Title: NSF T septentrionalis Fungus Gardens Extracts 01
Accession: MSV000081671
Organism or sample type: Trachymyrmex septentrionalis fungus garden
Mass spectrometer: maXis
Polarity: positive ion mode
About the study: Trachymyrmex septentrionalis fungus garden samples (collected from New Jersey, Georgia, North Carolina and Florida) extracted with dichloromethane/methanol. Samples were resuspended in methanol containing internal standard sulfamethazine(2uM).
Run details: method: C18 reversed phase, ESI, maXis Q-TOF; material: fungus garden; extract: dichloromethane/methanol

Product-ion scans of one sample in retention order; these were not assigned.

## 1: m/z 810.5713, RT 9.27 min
"m/z","Height"
"176.1553","136"
"184.0736","168"
"201.0357","231"
"203.0543","120"
"277.2173","110"
"296.1630","117"
"312.1138","164"
"313.1243","210"
"313.9806","109"
"330.1545","123"
"348.2849","688"
"349.2920","128"
"413.2614","119"
"414.3951","130"
"417.1977","116"
"418.3297","318"
"419.3040","128"
"432.3452","563"
"435.3219","141"
"448.3386","184"
"449.3323","186"
"466.2440","155"
"472.3350","108"
"474.3566","1000"
"475.3565","347"
"582.3548","368"
"610.3942","367"
"628.4039","175"
"640.4000","265"
"641.4078","151"
"721.4453","147"
"761.5092","108"
"792.5596","247"
"793.5610","111"
"807.5497","147"
"810.5637","875"

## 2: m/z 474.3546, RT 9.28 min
"m/z","Height"
"170.0079","20"
"195.0124","17"
"195.0618","19"
"197.0890","17"
"199.1261","13"
"206.1116","16"
"211.1440","16"
"232.0907","12"
"239.1129","30"
"250.1050","53"
"252.1201","18"
"255.2088","24"
"265.1329","14"
"265.1587","17"
"277.2593","16"
"285.0939","22"
"287.2682","11"
"301.1393","12"
"302.1463","18"
"306.2794","16"
"313.2758","15"
"319.2427","16"
"351.3050","18"
"361.2193","23"
"362.2288","580"
"363.2307","143"
"363.2769","19"
"364.2333","16"
"371.2928","16"
"413.2197","15"
"417.4893","17"
"425.3388","16"
"459.3530","19"
"471.3418","12"
"472.3530","23"
"474.3535","1000"

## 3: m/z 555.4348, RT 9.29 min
"m/z","Height"
"170.0080","26"
"181.1202","68"
"190.1239","236"
"192.1158","36"
"193.1193","27"
"194.1159","27"
"208.1347","147"
"209.1221","59"
"209.1428","29"
"210.1203","56"
"211.8327","30"
"216.0971","40"
"227.1261","37"
"234.1088","26"
"236.1277","1000"
"237.1285","184"
"252.1229","132"
"254.1373","484"
"254.2070","37"
"255.1418","28"
"274.1129","28"
"299.0595","35"
"334.1202","40"
"348.2444","29"
"361.0235","29"
"367.2698","27"
"386.2315","49"
"391.2823","385"
"392.2814","66"
"409.2104","36"
"443.2935","43"
"446.2436","34"
"498.3514","51"
"522.4382","27"
"538.4454","44"
"553.3600","32"

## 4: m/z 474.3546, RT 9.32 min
"m/z","Height"
"190.0220","21"
"190.1163","27"
"203.1416","29"
"233.1774","32"
"248.0889","119"
"250.1032","77"
"251.1130","21"
"253.0827","17"
"271.2417","19"
"289.1086","28"
"301.1458","36"
"311.3189","14"
"342.1956","29"
"359.1098","35"
"359.2782","35"
"360.2160","111"
"361.2163","67"
"362.2268","466"
"363.2317","102"
"364.1821","13"
"366.2074","13"
"402.3390","24"
"413.2572","40"
"413.3625","24"
"472.3357","62"
"472.5018","23"
"474.3540","1000"

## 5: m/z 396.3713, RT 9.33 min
"m/z","Height"
"185.1404","473"
"190.1568","372"
"199.1544","1000"
"208.2160","351"
"213.1657","872"
"221.2210","266"
"240.2619","255"
"241.1938","628"
"244.0624","335"
"247.2442","420"
"252.1702","378"
"253.2029","367"
"255.2145","282"
"259.2360","383"
"261.2731","362"
"275.2785","388"
"282.1789","383"
"282.2747","335"
"286.2516","388"
"287.2661","739"
"299.2693","521"
"318.1106","287"
"350.2475","442"
"367.3249","186"
"379.3143","601"
"394.3091","473"

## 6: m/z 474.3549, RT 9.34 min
"m/z","Height"
"171.0026","50"
"191.1761","114"
"197.0834","123"
"228.9996","107"
"232.0894","73"
"245.1517","50"
"248.0898","135"
"249.0680","86"
"250.1059","126"
"251.0468","91"
"252.0548","99"
"266.1876","95"
"279.2230","85"
"305.1318","194"
"306.1348","114"
"316.2081","110"
"329.1578","89"
"334.3169","99"
"337.1003","56"
"360.2211","149"
"361.1983","401"
"362.1870","130"
"362.2304","556"
"363.2288","285"
"365.1938","76"
"368.2881","67"
"414.3689","72"
"417.2707","80"
"417.3289","96"
"428.3247","105"
"454.3797","158"
"455.4052","154"
"471.3308","225"
"472.3371","171"
"472.3808","92"
"474.3539","1000"

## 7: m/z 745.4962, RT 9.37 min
"m/z","Height"
"189.1342","119"
"190.0447","119"
"223.1402","184"
"231.1892","155"
"272.1541","132"
"277.1007","290"
"296.1501","164"
"301.1334","238"
"306.1176","190"
"312.1183","200"
"313.1494","127"
"322.1173","129"
"327.2815","140"
"360.1797","121"
"376.2619","137"
"400.1711","164"
"421.2345","138"
"471.0978","130"
"473.3688","158"
"491.3523","222"
"574.3559","156"
"588.4628","153"
"602.5148","150"
"603.5284","254"
"604.5176","129"
"624.4528","190"
"625.4441","208"
"626.4821","148"
"633.4056","134"
"663.4958","427"
"664.4948","225"
"685.4756","1000"
"686.4680","546"
"687.4941","192"
"742.4939","148"
"745.4867","984"

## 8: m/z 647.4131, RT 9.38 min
"m/z","Height"
"177.0846","124"
"179.1081","142"
"181.0849","180"
"189.0913","126"
"205.0611","118"
"205.0864","117"
"220.0892","121"
"220.1288","171"
"253.1385","131"
"263.1255","416"
"272.1955","131"
"281.1383","603"
"282.1478","190"
"286.1165","146"
"298.2039","118"
"300.1471","126"
"302.8286","132"
"317.1843","157"
"321.2410","122"
"323.3755","118"
"360.9948","143"
"418.2507","121"
"426.2015","129"
"459.3527","183"
"475.2758","135"
"481.3465","173"
"489.1758","138"
"538.3528","132"
"578.3289","126"
"587.3957","564"
"588.3923","303"
"644.3923","150"
"644.4485","129"
"645.4341","604"
"645.4907","249"
"647.4157","1000"

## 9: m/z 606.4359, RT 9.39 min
"m/z","Height"
"189.1326","156"
"191.1508","120"
"199.1203","122"
"216.1428","144"
"217.1207","282"
"219.1407","158"
"229.1974","117"
"235.1300","431"
"236.1543","110"
"251.1321","162"
"257.2480","112"
"258.1476","804"
"259.1555","181"
"276.1641","1000"
"277.1684","339"
"301.1711","113"
"322.1658","808"
"336.0270","131"
"336.1798","490"
"364.1745","374"
"366.1845","152"
"380.2036","139"
"382.1853","361"
"420.2635","116"
"434.2852","154"
"441.1584","117"
"451.3813","112"
"474.3155","132"
"494.3011","356"
"496.2519","106"
"496.2851","141"
"521.3160","112"
"543.4073","109"
"552.3747","244"
"592.5282","113"
"606.4340","536"

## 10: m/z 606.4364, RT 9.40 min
"m/z","Height"
"189.1259","235"
"190.1266","292"
"199.1091","105"
"216.1366","135"
"217.1211","348"
"218.1277","160"
"235.1321","549"
"258.1474","958"
"259.1529","142"
"271.0960","101"
"276.1579","984"
"277.1588","129"
"280.2995","119"
"294.1732","141"
"295.1488","152"
"304.1576","143"
"309.1850","99"
"322.1615","807"
"336.1788","1000"
"338.1846","140"
"353.0736","106"
"363.3012","132"
"364.1776","334"
"365.1765","192"
"379.1385","107"
"382.1863","168"
"406.2961","105"
"434.3003","771"
"435.2890","274"
"448.3043","152"
"494.3097","439"
"495.3156","191"
"496.2744","118"
"515.3412","111"
"549.2819","116"
"606.4314","658"

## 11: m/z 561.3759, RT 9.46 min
"m/z","Height"
"177.0902","80"
"181.1149","63"
"204.1242","101"
"221.1102","77"
"223.0889","103"
"232.1747","72"
"235.1268","86"
"237.1135","224"
"237.1583","65"
"238.1127","62"
"239.1398","61"
"240.0678","62"
"256.1294","65"
"257.1655","67"
"267.2095","70"
"274.2266","62"
"282.2805","265"
"310.3111","422"
"337.2347","63"
"358.2712","62"
"377.1878","69"
"389.2539","62"
"429.3714","114"
"430.3836","107"
"445.3169","94"
"446.2495","79"
"448.2845","70"
"449.2461","288"
"451.2707","65"
"508.4680","67"
"542.4197","79"
"554.2881","63"
"558.4356","147"
"559.4292","71"
"559.5088","63"
"561.3779","1000"

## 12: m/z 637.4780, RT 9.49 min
"m/z","Height"
"177.0584","165"
"200.1296","116"
"206.1163","222"
"223.1445","366"
"224.1223","117"
"224.1456","119"
"234.1096","167"
"249.1093","103"
"251.1350","250"
"269.1485","646"
"270.1544","134"
"307.2044","157"
"311.1565","540"
"329.1741","101"
"335.2734","106"
"353.2132","374"
"354.2125","162"
"363.2691","385"
"364.1928","111"
"378.2582","101"
"381.2749","1000"
"382.2853","343"
"383.2754","118"
"395.2885","276"
"396.2910","98"
"423.2858","405"
"424.2936","261"
"441.2959","364"
"465.3308","526"
"466.3325","164"
"525.3509","185"
"553.4227","510"
"571.4277","121"
"577.4607","112"
"578.4567","149"
"637.4761","110"

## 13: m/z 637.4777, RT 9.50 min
"m/z","Height"
"203.1396","112"
"206.1673","119"
"215.1713","112"
"223.1467","779"
"251.1418","135"
"269.1501","752"
"279.2328","98"
"283.1631","318"
"307.1976","137"
"311.1576","464"
"323.1945","110"
"335.1951","336"
"335.2696","169"
"353.2081","538"
"354.2016","144"
"363.2620","566"
"381.2770","1000"
"382.2894","173"
"395.2921","270"
"423.2848","860"
"424.2900","323"
"425.3043","145"
"441.3010","446"
"442.2924","107"
"465.3314","464"
"466.3334","112"
"525.3508","208"
"526.3660","146"
"530.3150","95"
"553.4214","531"
"554.4240","115"
"554.4530","129"
"577.4551","441"
"578.4582","234"
"608.4459","101"
"635.7094","96"

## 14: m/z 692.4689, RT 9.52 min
"m/z","Height"
"211.0579","71"
"225.1173","72"
"228.0870","68"
"236.1299","94"
"256.1551","64"
"284.1494","76"
"295.1736","71"
"311.2940","65"
"317.1645","74"
"358.0698","81"
"381.2421","64"
"388.2188","76"
"416.2491","81"
"427.2878","74"
"497.4589","69"
"498.3482","102"
"499.3462","75"
"505.3672","85"
"520.3074","85"
"521.3228","91"
"559.3606","83"
"560.3660","64"
"575.5101","92"
"580.3525","68"
"582.3511","100"
"610.4624","71"
"611.4547","85"
"632.4460","703"
"633.4484","248"
"634.4631","71"
"658.5284","69"
"685.0366","66"
"689.4197","76"
"689.4902","107"
"690.4678","112"
"692.4703","1000"

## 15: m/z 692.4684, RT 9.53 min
"m/z","Height"
"191.1163","115"
"205.1586","102"
"205.1972","116"
"211.0626","92"
"224.1022","130"
"228.0877","128"
"234.1287","95"
"267.1268","97"
"277.1612","96"
"285.1166","96"
"339.1519","125"
"383.0844","157"
"385.1086","124"
"407.2943","119"
"415.3203","136"
"419.2668","122"
"421.2824","102"
"433.2160","95"
"461.2580","111"
"520.3240","151"
"526.4116","114"
"531.3569","107"
"542.1597","95"
"559.3557","274"
"560.3702","168"
"572.3854","105"
"573.4210","103"
"580.3506","284"
"623.1675","95"
"631.4220","172"
"632.4481","315"
"633.4509","542"
"655.5016","103"
"674.4781","97"
"689.4672","108"
"692.4681","1000"

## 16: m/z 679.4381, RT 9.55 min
"m/z","Height"
"184.0806","41"
"191.1657","48"
"193.0866","103"
"210.1207","40"
"219.0640","84"
"224.0556","57"
"236.0921","76"
"237.0772","58"
"239.0910","280"
"255.0871","118"
"257.1060","114"
"261.2186","48"
"267.1437","39"
"276.7183","53"
"279.1411","43"
"313.1653","108"
"368.2959","57"
"373.2007","42"
"385.3081","65"
"461.2990","41"
"477.3162","48"
"497.3839","39"
"505.2663","73"
"507.2922","99"
"523.4690","54"
"561.4836","49"
"563.3493","59"
"565.2944","138"
"567.3143","45"
"617.4351","69"
"619.4084","105"
"620.4215","45"
"676.4756","72"
"677.4197","504"
"677.4786","135"
"679.4406","1000"

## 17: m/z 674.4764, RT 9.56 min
"m/z","Height"
"193.0845","103"
"209.0789","157"
"210.0837","124"
"219.0640","217"
"221.0775","157"
"224.1802","94"
"226.1496","86"
"237.0724","315"
"239.0945","1000"
"253.2701","100"
"254.1160","89"
"255.0875","141"
"257.0989","132"
"258.1039","111"
"313.1368","78"
"313.1602","101"
"319.1494","99"
"321.0923","78"
"321.1643","91"
"335.2170","100"
"337.1543","92"
"351.1810","81"
"362.1919","78"
"370.2278","119"
"415.2997","86"
"423.2864","92"
"489.4994","91"
"508.0342","93"
"508.2812","78"
"576.4951","81"
"612.4091","89"
"617.4157","152"
"617.4738","91"
"618.4012","145"
"671.4786","357"
"672.4600","218"

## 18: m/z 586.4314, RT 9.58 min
"m/z","Height"
"175.0425","49"
"181.0451","55"
"185.0825","123"
"193.0446","135"
"193.1235","51"
"195.0748","57"
"201.1407","51"
"211.0570","241"
"212.0639","45"
"212.1198","58"
"213.0754","1000"
"214.0726","46"
"221.0817","52"
"229.2026","58"
"235.0587","43"
"236.1392","47"
"236.1593","59"
"240.1169","51"
"253.0697","92"
"258.1347","80"
"264.1241","49"
"268.1260","45"
"268.1888","60"
"269.1443","78"
"270.1922","55"
"285.1310","271"
"296.1799","43"
"314.1956","46"
"368.2625","43"
"382.6990","43"
"434.2568","48"
"435.2942","46"
"476.3098","53"
"477.3268","46"
"489.3947","45"
"583.4042","69"

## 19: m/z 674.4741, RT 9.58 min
"m/z","Height"
"175.0769","91"
"184.0744","101"
"193.0931","189"
"201.0863","91"
"209.0854","87"
"211.0916","117"
"237.0745","224"
"238.0849","89"
"239.0910","1000"
"240.0917","162"
"257.0992","200"
"263.0869","119"
"292.1162","98"
"295.1194","160"
"306.2455","89"
"312.1569","104"
"313.1646","104"
"316.1113","98"
"334.3151","116"
"335.2173","91"
"361.2199","96"
"371.1647","90"
"378.3153","90"
"389.1939","87"
"393.1556","97"
"401.2616","102"
"445.3768","89"
"479.3491","91"
"496.1973","88"
"560.3073","105"
"565.2893","203"
"589.3611","96"
"671.4325","105"
"671.4854","627"
"672.4425","277"
"672.4802","393"

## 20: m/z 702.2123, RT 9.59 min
"m/z","Height"
"207.0314","22"
"223.0647","302"
"224.0663","65"
"225.0435","221"
"227.0211","43"
"228.0194","22"
"267.0002","76"
"281.0526","120"
"285.0077","247"
"286.0102","64"
"287.0145","26"
"297.0800","57"
"299.0623","468"
"300.0627","100"
"301.0608","44"
"303.0188","70"
"341.0173","181"
"342.0191","45"
"343.0143","35"
"355.0692","1000"
"356.0698","306"
"357.0666","176"
"358.0699","24"
"359.0284","570"
"360.0329","125"
"361.0254","89"
"371.1021","103"
"371.2296","23"
"372.1032","25"
"373.0802","91"
"374.0835","30"
"415.0318","36"
"429.0891","127"
"430.0867","52"
"431.0826","44"
"698.4498","24"

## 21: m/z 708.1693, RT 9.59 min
"m/z","Height"
"223.0640","247"
"224.0653","75"
"225.0401","61"
"225.0628","95"
"226.0522","76"
"227.0363","69"
"228.0345","68"
"233.2190","63"
"268.9924","77"
"283.0490","87"
"285.0108","87"
"286.0112","65"
"287.0071","61"
"299.0609","95"
"300.0599","275"
"301.0600","325"
"342.0107","111"
"343.0134","155"
"344.0177","101"
"355.0711","112"
"356.0744","146"
"357.0692","312"
"358.0747","283"
"359.0262","63"
"360.0319","115"
"361.0280","132"
"362.0219","97"
"363.0167","113"
"385.2212","64"
"431.1010","59"
"432.0938","66"
"535.3114","54"
"705.4325","63"
"705.5173","121"
"706.5140","55"
"708.1700","1000"

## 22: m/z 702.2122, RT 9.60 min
"m/z","Height"
"223.0642","298"
"224.0630","99"
"225.0432","280"
"226.0426","62"
"227.0179","91"
"227.0429","40"
"239.0953","50"
"266.9983","153"
"268.9803","48"
"281.0513","151"
"285.0104","327"
"287.0103","48"
"297.0811","117"
"299.0604","536"
"300.0637","97"
"341.0179","234"
"342.0182","102"
"343.0112","49"
"355.0683","1000"
"356.0706","417"
"357.0728","157"
"358.0620","43"
"359.0273","650"
"360.0256","167"
"361.0261","139"
"362.0308","34"
"371.1002","125"
"371.2326","52"
"372.1020","51"
"373.0766","121"
"374.0830","52"
"375.0786","40"
"415.0355","38"
"417.2385","63"
"429.0882","267"
"430.0970","48"

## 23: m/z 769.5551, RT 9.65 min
"m/z","Height"
"242.1604","76"
"251.1396","69"
"257.2253","67"
"288.1582","172"
"288.2656","114"
"289.1656","134"
"290.2480","115"
"301.2930","116"
"304.1485","126"
"306.1663","129"
"314.1361","80"
"316.1528","164"
"317.1543","69"
"332.1461","260"
"334.1656","1000"
"335.1648","161"
"336.1747","96"
"350.1577","117"
"350.2944","76"
"352.1784","327"
"353.1794","116"
"362.2336","110"
"408.2393","126"
"409.2661","67"
"420.7690","69"
"452.1912","68"
"457.1293","72"
"594.4237","67"
"600.3549","75"
"625.2928","67"
"660.3678","95"
"691.5176","70"
"712.4725","101"
"713.4670","71"
"767.5092","252"
"769.5576","88"

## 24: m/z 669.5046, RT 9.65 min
"m/z","Height"
"206.1183","104"
"208.1320","99"
"214.1307","108"
"220.1265","105"
"221.1937","130"
"228.0856","162"
"234.1495","271"
"248.1262","264"
"250.1443","409"
"251.1401","107"
"262.1532","118"
"266.1390","176"
"276.1690","103"
"284.1504","244"
"294.1346","1000"
"295.1331","505"
"308.1508","145"
"309.1427","125"
"312.1427","164"
"313.1564","129"
"319.2262","128"
"326.1613","105"
"355.2582","98"
"359.0219","171"
"369.2293","106"
"375.2524","121"
"396.2747","129"
"411.2582","102"
"414.2860","251"
"424.2694","146"
"445.2913","108"
"452.3152","96"
"498.3463","207"
"523.3185","94"
"610.4703","265"
"667.3816","148"

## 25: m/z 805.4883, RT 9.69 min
"m/z","Height"
"219.1059","57"
"219.1676","43"
"222.1145","36"
"247.0976","39"
"293.1026","54"
"311.1180","65"
"354.1217","50"
"365.1998","97"
"377.1903","39"
"410.3197","41"
"415.1739","1000"
"416.1799","133"
"417.1773","55"
"461.1488","37"
"471.2388","826"
"472.2378","225"
"473.2445","55"
"527.2988","907"
"528.3038","247"
"529.3027","44"
"552.4198","37"
"563.2213","195"
"564.2223","80"
"581.2288","51"
"583.3708","40"
"619.2903","204"
"620.2933","177"
"631.5139","39"
"675.3528","171"
"676.3585","104"
"731.3536","41"
"731.4233","80"
"732.4238","59"
"750.5660","41"
"787.4778","66"
"803.5607","60"

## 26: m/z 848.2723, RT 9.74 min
"m/z","Height"
"223.0643","127"
"225.0381","42"
"267.0006","52"
"281.0540","135"
"282.0545","51"
"285.0112","152"
"297.0794","88"
"299.0652","298"
"300.0548","101"
"301.0579","49"
"303.0177","53"
"341.0183","98"
"341.2293","43"
"342.0107","68"
"355.0703","1000"
"356.0682","280"
"357.0655","193"
"358.0638","52"
"359.0288","219"
"360.0334","42"
"361.0163","44"
"371.1011","176"
"372.0971","49"
"373.0950","92"
"388.2231","46"
"397.2098","70"
"405.2506","43"
"415.2216","199"
"416.2303","39"
"429.0871","224"
"430.0897","42"
"433.2354","121"
"791.5663","56"
"792.5713","49"
"808.0099","200"
"808.9991","47"

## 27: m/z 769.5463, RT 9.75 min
"m/z","Height"
"231.1919","123"
"241.1253","107"
"260.1619","125"
"272.1509","106"
"286.1442","271"
"288.1610","120"
"290.1762","122"
"298.1436","130"
"304.1500","111"
"305.1650","165"
"306.1719","128"
"315.1408","122"
"334.1611","1000"
"335.1682","267"
"336.1786","218"
"352.1802","377"
"353.1894","203"
"362.2203","106"
"388.2107","116"
"389.2113","142"
"390.2115","176"
"407.2339","130"
"408.2414","258"
"409.2417","153"
"421.2568","454"
"422.2669","131"
"430.2946","195"
"431.2902","143"
"469.3368","128"
"477.3148","190"
"600.3352","155"
"600.3871","122"
"605.3889","145"
"606.4189","137"
"712.4628","168"
"769.5406","952"

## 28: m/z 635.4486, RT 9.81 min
"m/z","Height"
"190.1282","75"
"195.1032","78"
"205.1346","63"
"211.0890","71"
"223.0983","82"
"239.0855","60"
"249.2149","56"
"261.2299","62"
"263.1581","69"
"315.1932","74"
"337.2737","84"
"339.2934","111"
"346.1584","70"
"355.3004","91"
"390.1783","95"
"393.1883","80"
"395.3650","67"
"409.1728","61"
"411.3524","57"
"412.1918","80"
"521.3101","198"
"522.3087","61"
"523.3239","230"
"524.3598","63"
"525.4689","67"
"548.4250","88"
"550.3954","64"
"559.3393","62"
"589.4412","64"
"599.5829","78"
"608.2473","71"
"632.3906","78"
"632.5364","65"
"633.4425","348"
"633.5334","107"
"635.4507","1000"

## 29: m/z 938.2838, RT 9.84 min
"m/z","Height"
"223.0617","127"
"225.0432","71"
"237.0796","515"
"238.0771","69"
"239.0967","114"
"268.9766","42"
"281.0508","155"
"285.0100","116"
"297.0791","63"
"299.0579","381"
"300.0609","68"
"311.0930","43"
"322.8959","41"
"341.0170","101"
"355.0713","1000"
"356.0702","317"
"357.0646","242"
"358.0670","57"
"359.0290","405"
"360.0310","113"
"361.0272","116"
"371.1025","226"
"372.1052","49"
"373.0878","155"
"416.0343","41"
"429.0912","472"
"430.0858","216"
"431.0876","109"
"445.1293","50"
"446.1166","55"
"447.1005","54"
"527.2950","48"
"574.4991","42"
"659.3601","42"
"686.4520","44"
"934.6554","48"

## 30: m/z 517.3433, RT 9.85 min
"m/z","Height"
"173.1230","48"
"175.0762","45"
"181.0480","168"
"182.0516","50"
"189.1648","56"
"192.1479","36"
"225.1868","50"
"233.1535","38"
"251.0455","426"
"252.0450","54"
"255.0767","38"
"271.1951","53"
"295.1096","68"
"296.1496","41"
"299.0612","71"
"307.1060","809"
"308.1142","98"
"309.1212","70"
"321.2142","36"
"321.3157","37"
"327.3054","37"
"329.3104","45"
"363.1702","1000"
"364.1715","179"
"381.1760","41"
"407.2364","114"
"408.2390","84"
"409.3083","38"
"412.1545","48"
"419.2334","133"
"457.3736","51"
"457.4326","42"
"513.4459","47"
"515.3648","81"
"515.4002","54"
"515.4324","81"

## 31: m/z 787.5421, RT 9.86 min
"m/z","Height"
"191.1044","51"
"193.1461","47"
"205.1270","39"
"225.1087","45"
"253.1240","45"
"263.1631","38"
"288.1196","38"
"288.2382","43"
"303.1877","54"
"316.1941","43"
"319.2305","60"
"335.2338","45"
"339.0978","37"
"348.1577","44"
"365.1342","39"
"366.2312","52"
"412.1841","38"
"426.2529","39"
"429.0908","41"
"474.2733","39"
"492.1811","41"
"507.3604","43"
"531.4385","37"
"568.3917","37"
"669.4680","41"
"676.4530","41"
"701.4488","38"
"705.5356","189"
"727.5298","240"
"728.5372","76"
"732.5266","42"
"754.5078","39"
"783.7244","43"
"784.5020","43"
"785.5154","41"
"787.5416","1000"

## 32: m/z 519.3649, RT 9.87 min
"m/z","Height"
"189.1643","53"
"190.9042","35"
"204.0213","45"
"210.1013","28"
"210.1480","52"
"220.1654","32"
"221.9997","36"
"224.0437","36"
"240.1379","54"
"250.0977","42"
"250.1413","72"
"251.0468","141"
"279.1210","22"
"281.2940","34"
"283.0357","27"
"296.1337","28"
"307.1088","198"
"320.2284","32"
"322.2452","45"
"359.0385","30"
"363.1704","269"
"363.3264","28"
"364.1753","116"
"368.3280","47"
"381.1881","39"
"407.2402","321"
"408.2409","58"
"409.2486","38"
"432.3746","36"
"456.4134","28"
"461.3569","36"
"500.2685","26"
"516.4464","38"
"517.2938","34"
"517.3794","63"
"519.3627","1000"

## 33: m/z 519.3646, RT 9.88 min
"m/z","Height"
"192.0603","75"
"209.1361","58"
"235.1350","82"
"251.0418","203"
"253.1650","38"
"254.2116","45"
"277.1035","42"
"279.1180","65"
"279.1384","42"
"281.0592","33"
"294.1383","39"
"297.1339","32"
"299.0684","24"
"302.0641","66"
"307.1126","116"
"319.1266","49"
"341.0148","51"
"363.1738","227"
"376.3482","31"
"407.2509","216"
"409.0139","31"
"409.2539","59"
"439.8008","41"
"457.3855","41"
"462.4031","42"
"473.3019","68"
"477.4599","24"
"486.4413","38"
"489.4112","42"
"500.3403","39"
"517.3399","32"
"517.3848","110"
"519.3651","1000"

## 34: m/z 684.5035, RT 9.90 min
"m/z","Height"
"175.0779","114"
"203.1037","126"
"210.0711","180"
"244.1303","129"
"255.2263","113"
"264.1574","330"
"267.1747","136"
"270.0989","161"
"278.1842","110"
"281.1403","210"
"293.1105","112"
"294.2088","186"
"306.1300","161"
"308.1469","125"
"309.1344","581"
"312.1484","113"
"317.1342","112"
"321.1920","110"
"326.3077","120"
"339.2684","148"
"356.0896","138"
"359.0295","148"
"365.2372","136"
"382.2188","661"
"383.2242","295"
"467.3498","110"
"494.3451","406"
"512.3581","336"
"513.3719","278"
"519.3716","1000"
"520.3636","706"
"624.4713","174"
"625.4888","214"
"626.4401","137"
"680.6921","142"
"682.4950","153"

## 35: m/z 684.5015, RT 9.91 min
"m/z","Height"
"183.0615","76"
"193.0247","100"
"210.0757","325"
"233.0755","91"
"245.1218","218"
"252.1453","105"
"276.1202","108"
"282.1414","86"
"288.1173","132"
"291.1338","102"
"306.1321","132"
"309.1319","1000"
"310.1413","141"
"311.2543","102"
"312.1791","94"
"331.2275","117"
"337.1817","108"
"341.0149","92"
"352.2101","107"
"364.2061","118"
"382.2243","101"
"383.2519","78"
"393.0906","132"
"394.2680","77"
"449.2618","95"
"480.1467","78"
"494.3428","97"
"494.5194","118"
"507.3539","91"
"512.3643","333"
"519.3627","321"
"624.4683","157"
"626.4172","90"
"626.4716","126"
"633.4151","86"
"639.4725","81"

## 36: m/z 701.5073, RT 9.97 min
"m/z","Height"
"204.1832","39"
"223.0709","34"
"245.1229","42"
"248.2008","34"
"264.2705","109"
"267.1741","36"
"282.0910","31"
"299.0636","56"
"301.0542","30"
"341.0134","35"
"350.1807","38"
"354.1973","42"
"355.0683","55"
"356.0835","31"
"357.0685","43"
"363.2604","37"
"387.1210","36"
"387.3613","38"
"388.1297","57"
"392.2624","37"
"424.3377","36"
"437.6535","31"
"443.9561","36"
"459.3243","89"
"460.3213","92"
"474.3788","36"
"488.3054","45"
"505.3157","42"
"545.5215","32"
"563.5000","78"
"589.3868","130"
"645.4691","36"
"647.4504","31"
"667.4981","32"
"699.4861","106"
"701.5094","1000"

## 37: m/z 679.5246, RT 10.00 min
"m/z","Height"
"179.1511","47"
"227.1104","49"
"234.1178","49"
"251.1360","59"
"279.1451","45"
"283.0822","62"
"307.3085","46"
"317.1950","46"
"333.2874","46"
"335.1954","1000"
"335.2589","51"
"336.2008","185"
"353.2020","61"
"363.2614","115"
"371.2142","49"
"377.2380","46"
"391.2649","260"
"392.2596","146"
"403.1108","46"
"409.2687","112"
"409.3600","46"
"437.3335","56"
"465.3296","402"
"466.3352","74"
"483.3435","56"
"493.3925","46"
"521.3907","117"
"522.4071","59"
"551.3435","46"
"567.3969","69"
"595.4667","337"
"621.4078","97"
"676.5065","50"
"677.4034","63"
"677.4342","53"
"679.5247","232"

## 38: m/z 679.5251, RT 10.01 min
"m/z","Height"
"170.1512","58"
"189.0943","66"
"233.1297","74"
"251.1497","76"
"279.1372","122"
"307.2035","64"
"335.1985","1000"
"336.1984","188"
"339.6860","57"
"353.2052","133"
"363.2772","64"
"377.2432","69"
"391.2562","336"
"392.2641","104"
"409.2733","166"
"410.2733","100"
"465.3311","599"
"466.3361","141"
"483.3441","121"
"484.3538","81"
"493.3954","71"
"502.4130","57"
"521.3989","164"
"522.3924","80"
"563.5085","63"
"567.3961","104"
"578.2704","95"
"595.4672","273"
"596.4766","109"
"621.4110","68"
"649.4361","68"
"676.3272","60"
"676.5264","72"
"677.4212","140"
"677.4932","109"
"679.5201","199"

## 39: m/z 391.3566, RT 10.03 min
"m/z","Height"
"190.9995","262"
"196.1377","250"
"208.1333","218"
"209.1513","353"
"223.1641","262"
"224.1682","337"
"225.0436","1000"
"226.0496","198"
"227.0220","329"
"228.0349","389"
"237.1835","389"
"265.2794","310"
"267.0029","238"
"269.1876","322"
"274.2144","250"
"281.0480","298"
"284.0237","274"
"297.2265","754"
"299.0610","726"
"300.0621","306"
"307.2737","440"
"321.2861","325"
"322.2788","294"
"334.2491","218"
"335.3116","242"
"336.2440","230"
"349.3148","258"
"373.3256","131"
"389.2535","643"
"389.4007","254"
"391.3560","917"

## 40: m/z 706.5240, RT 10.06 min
"m/z","Height"
"184.0794","116"
"203.1078","129"
"209.0771","107"
"221.0344","110"
"222.0848","115"
"223.1391","157"
"237.1566","130"
"245.1173","111"
"257.1394","113"
"265.1781","106"
"281.1425","107"
"303.1908","129"
"305.1878","228"
"313.1349","107"
"326.1663","228"
"344.2236","104"
"355.1216","158"
"363.1784","120"
"393.2579","106"
"397.3676","110"
"419.2918","126"
"436.2819","143"
"470.3622","112"
"482.2813","179"
"485.2551","112"
"550.4075","223"
"563.5125","119"
"594.3989","660"
"595.3903","277"
"624.5045","146"
"630.5690","104"
"646.4640","167"
"703.5211","144"
"704.4588","233"
"704.5127","162"
"706.5213","1000"
